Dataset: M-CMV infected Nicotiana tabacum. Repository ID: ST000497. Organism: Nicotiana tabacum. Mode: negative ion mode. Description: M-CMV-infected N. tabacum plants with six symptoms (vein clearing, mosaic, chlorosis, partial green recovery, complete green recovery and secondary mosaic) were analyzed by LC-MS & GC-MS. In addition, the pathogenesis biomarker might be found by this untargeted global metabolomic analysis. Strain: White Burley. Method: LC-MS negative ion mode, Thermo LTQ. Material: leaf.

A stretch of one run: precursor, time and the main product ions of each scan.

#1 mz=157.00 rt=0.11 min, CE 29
110.83,1; 111.90,1; 112.92,3; 127.17,1; 138.87,4; 156.96,100

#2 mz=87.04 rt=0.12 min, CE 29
85.75,8; 86.72,100

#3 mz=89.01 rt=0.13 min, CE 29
87.70,4; 88.67,100

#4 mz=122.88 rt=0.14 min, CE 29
60.81,3; 77.87,4; 103.79,8; 104.98,8; 107.35,10; 122.97,100

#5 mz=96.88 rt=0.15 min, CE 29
52.77,3; 96.67,100

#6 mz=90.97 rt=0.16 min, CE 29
88.07,1; 90.77,100

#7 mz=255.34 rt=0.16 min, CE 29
82.76,3; 191.95,3; 194.24,4; 195.34,2; 197.64,3; 211.21,11; 212.68,4; 216.95,5; 227.19,2; 231.06,2; 236.96,23; 238.13,16; 241.10,13; 247.54,4; 255.15,100

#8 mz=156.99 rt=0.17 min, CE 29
110.88,1; 112.92,4; 113.87,1; 128.01,1; 129.08,1; 138.05,2; 138.91,4; 139.91,1; 157.01,100

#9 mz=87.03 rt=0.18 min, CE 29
86.72,100

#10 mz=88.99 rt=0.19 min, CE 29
88.70,100

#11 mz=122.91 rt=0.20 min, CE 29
59.67,5; 77.94,7; 79.02,1; 79.81,3; 93.86,2; 94.97,4; 103.95,4; 104.85,8; 122.92,100

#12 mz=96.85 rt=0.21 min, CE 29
52.68,3; 96.77,100
